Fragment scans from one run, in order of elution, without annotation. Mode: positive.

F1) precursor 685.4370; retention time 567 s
50-100%: 685.4368 | 5-20%: 113.0745, 161.0832, 482.3075, 666.4502, 437.5332, 111.1151, 358.3097, 399.2614, 145.0991

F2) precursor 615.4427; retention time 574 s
50-100%: 615.4463 | 5-20%: 197.0127, 87.0437, 184.8867, 486.9896, 612.5041, 336.1394, 369.3694, 127.9814, 573.3541

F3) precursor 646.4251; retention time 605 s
50-100%: 264.2678 | 20-50%: 630.6166, 282.2809 | 5-20%: 265.2703, 262.2538, 157.1227, 646.4191, 623.7286, 117.0899, 451.2823

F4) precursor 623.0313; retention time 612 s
50-100%: 264.2686, 540.0107 | 20-50%: 623.0356, 252.2705, 455.9909, 558.0091, 265.2697, 282.2789, 620.3627, 477.9878

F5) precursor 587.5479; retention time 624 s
50-100%: 587.5480 | 5-20%: 422.7291, 268.8020, 117.0885, 283.2629, 329.1858, 545.3568 | 0-5%: 147.1246, 500.4656, 585.3922

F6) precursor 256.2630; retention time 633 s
50-100%: 186.0567, 175.0624, 146.0580 | 20-50%: 147.0727, 188.0697, 130.0627, 201.0709, 158.0618, 200.0675 | 5-20%: 118.0644

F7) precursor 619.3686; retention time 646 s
50-100%: 264.2660, 619.3658 | 20-50%: 282.2801, 540.0060, 573.3721, 617.5060, 44.9486, 615.5891, 301.2313 | 5-20%: 393.9691

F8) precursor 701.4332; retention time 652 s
50-100%: 184.0728, 701.4309 | 5-20%: 264.2696, 563.5074, 698.4458, 203.1341, 265.2845, 167.0951, 312.2918, 643.5203

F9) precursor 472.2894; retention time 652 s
50-100%: 190.0335 | 20-50%: 210.0581 | 5-20%: 192.0316, 301.2193, 191.0364, 249.0511, 163.1055, 121.1053, 405.1901, 454.2646

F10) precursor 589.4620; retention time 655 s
50-100%: 587.5500 | 5-20%: 312.2902, 264.2716, 561.3687, 574.4812, 364.9825, 524.1541, 589.4667, 350.2475, 332.2086

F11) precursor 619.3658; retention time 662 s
50-100%: 619.3679, 264.2701 | 20-50%: 541.0154, 540.0151, 573.3569, 558.0189, 476.0931, 616.5795, 351.0355, 265.2708

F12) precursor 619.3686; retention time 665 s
50-100%: 619.3653, 540.0020, 264.2653, 616.5704 | 20-50%: 573.3641, 558.0166, 455.9886, 477.9851, 200.9861, 331.9489

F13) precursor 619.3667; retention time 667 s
50-100%: 619.3637 | 20-50%: 264.2683, 558.0178, 616.5773 | 5-20%: 617.5186, 313.2651, 539.9970, 337.2849, 125.0970, 342.2498

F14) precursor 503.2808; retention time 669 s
50-100%: 503.2812 | 20-50%: 501.3765 | 5-20%: 457.2783, 261.1622, 213.8707, 255.2307, 411.1529, 501.4974, 137.1510, 501.2094

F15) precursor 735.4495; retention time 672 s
50-100%: 184.0724 | 20-50%: 735.4498, 185.0754 | 5-20%: 498.2774, 575.5016, 590.5148, 489.4975, 697.7057, 164.0119, 615.5580

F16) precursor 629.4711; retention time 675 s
50-100%: 629.4720 | 20-50%: 317.2068, 373.2286, 313.2779 | 5-20%: 233.9095, 318.2141, 115.1466, 197.0792, 371.2008, 316.2549

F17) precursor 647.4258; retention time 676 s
50-100%: 264.2672 | 20-50%: 647.4318 | 5-20%: 282.2816, 265.2708, 591.3569, 262.2533, 263.2539, 261.1616, 127.9519, 82.0631

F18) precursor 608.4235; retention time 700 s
50-100%: 608.4204 | 20-50%: 264.2610 | 5-20%: 479.3271, 145.0862, 521.2953, 606.3766, 87.0477, 443.1281, 100.0723, 261.1726

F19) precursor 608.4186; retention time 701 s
50-100%: 608.4208 | 5-20%: 605.3927, 281.3022, 253.0421, 264.2671, 313.2719, 505.3375, 151.1078, 117.0918, 317.2000

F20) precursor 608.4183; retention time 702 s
50-100%: 608.4196 | 0-5%: 264.2641, 161.0197, 296.2379, 527.4106, 325.1006, 310.3090, 605.6064, 342.1938, 606.4815

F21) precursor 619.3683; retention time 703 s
50-100%: 619.3674 | 20-50%: 264.2643 | 5-20%: 616.5882, 233.1776, 371.1627, 193.0785, 559.0042, 189.0122, 477.9767, 617.3387

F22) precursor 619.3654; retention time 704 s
50-100%: 619.3679 | 20-50%: 264.2657, 616.5916 | 5-20%: 426.9693, 222.1441, 236.2445, 334.2140, 487.3447, 215.1633, 353.2736

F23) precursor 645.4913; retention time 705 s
50-100%: 608.4162, 264.2690 | 5-20%: 576.4816, 262.2502, 577.4866, 502.3253, 117.9623, 82.0614, 282.2764, 218.9204

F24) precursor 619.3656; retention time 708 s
50-100%: 619.3696 | 20-50%: 264.2682 | 5-20%: 109.1062, 558.0212, 117.1003, 571.1770, 255.1702, 616.5823, 478.0074, 540.0252

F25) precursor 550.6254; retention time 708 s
50-100%: 550.6229, 264.2675 | 20-50%: 252.2695 | 5-20%: 532.5684, 272.2607, 270.2405, 282.2821, 265.2706, 267.1972, 354.9680

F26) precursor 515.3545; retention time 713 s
50-100%: 515.3510 | 20-50%: 426.7930 | 5-20%: 260.1674, 287.1503, 259.1552, 294.1824, 455.3319, 215.7850, 513.3231, 281.2924

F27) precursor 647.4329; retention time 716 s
50-100%: 264.2651, 647.4292 | 20-50%: 576.4980 | 5-20%: 282.2803, 608.4204, 252.2663, 182.0698, 645.2860, 283.2763, 482.0176

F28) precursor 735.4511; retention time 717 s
50-100%: 735.4461, 184.0749 | 20-50%: 185.0752, 597.4822, 164.0049, 591.5383, 592.5495 | 5-20%: 202.2336, 619.5318, 492.2984

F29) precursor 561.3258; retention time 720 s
50-100%: 561.3265, 559.3824 | 20-50%: 559.5181 | 5-20%: 515.3137, 366.3128, 123.0425, 258.1072, 170.1021, 517.3948, 410.6665

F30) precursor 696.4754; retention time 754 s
50-100%: 560.5010 | 20-50%: 561.5059 | 5-20%: 562.5109, 200.1224, 360.2168, 200.0296, 371.1912, 158.9662, 241.1808, 515.2719

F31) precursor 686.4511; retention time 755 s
50-100%: 560.5010 | 20-50%: 561.5029, 549.4935 | 5-20%: 561.6182, 203.1228, 487.3726, 562.5891, 225.0489, 683.5457, 617.5884

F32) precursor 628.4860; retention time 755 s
50-100%: 560.4998 | 20-50%: 561.5019 | 5-20%: 562.5100, 561.3538, 435.0445, 374.1362, 560.4191, 562.6001, 567.4670, 121.0741

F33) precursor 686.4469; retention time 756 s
50-100%: 560.4998, 561.4984 | 5-20%: 549.4830, 302.1748, 562.4963, 619.5131, 133.0680, 476.9814, 591.3953, 164.0403

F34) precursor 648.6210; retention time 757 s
50-100%: 264.2676 | 20-50%: 282.2770 | 5-20%: 630.6156, 369.3839, 510.7580, 265.2715, 263.2668, 455.3435, 348.3213, 560.5002

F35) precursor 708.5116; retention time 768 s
50-100%: 607.3899, 551.3306, 663.4489, 495.2653, 664.4639, 608.3974, 552.3287 | 20-50%: 640.4905, 553.3631, 496.2784

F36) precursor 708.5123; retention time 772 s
50-100%: 607.3911, 663.4519, 551.3293, 608.3909 | 20-50%: 495.2678, 664.4538, 552.3341 | 5-20%: 496.2689, 553.3381, 665.4623

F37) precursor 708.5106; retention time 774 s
50-100%: 607.3909, 663.4510, 551.3278, 495.2662, 608.3947 | 20-50%: 664.4521, 552.3317, 496.2627, 665.4533 | 5-20%: 609.3935

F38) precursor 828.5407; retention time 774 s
50-100%: 166.0978 | 20-50%: 165.1120, 167.1007 | 5-20%: 124.0846, 686.4402, 762.5100, 264.2734, 664.4477, 551.3473, 825.5538

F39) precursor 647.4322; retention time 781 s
50-100%: 264.2687 | 20-50%: 282.2837 | 5-20%: 95.9263, 81.0779, 121.9250, 95.0832, 647.4298, 483.2783, 278.2575, 446.9734

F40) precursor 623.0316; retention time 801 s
50-100%: 623.0286, 540.0078, 413.9801 | 20-50%: 188.0114, 455.9896, 540.0916, 393.9589, 416.9707, 301.0141, 329.9805

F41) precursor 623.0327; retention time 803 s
50-100%: 540.0126, 623.0294 | 20-50%: 331.9529, 477.9919, 292.9226 | 5-20%: 455.9931, 289.9465, 487.6528, 415.9710, 145.9985

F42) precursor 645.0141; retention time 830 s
50-100%: 570.7177, 539.7640, 645.0159, 176.0117, 441.8601, 432.4961, 268.9000, 492.7802, 620.8672, 502.2999

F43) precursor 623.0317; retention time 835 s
50-100%: 623.0280, 540.0089 | 20-50%: 393.9709 | 5-20%: 455.9915, 477.9904, 494.0121, 287.9435, 415.9718, 248.9818, 558.0178

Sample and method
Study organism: Homo sapiens
Mass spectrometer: maXis
Preparation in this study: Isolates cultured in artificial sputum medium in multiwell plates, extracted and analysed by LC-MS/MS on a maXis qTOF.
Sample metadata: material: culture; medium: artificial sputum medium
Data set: CF Strains ASM Media
Keywords: Cystic Fibrosis, isolates, pathogen
Repository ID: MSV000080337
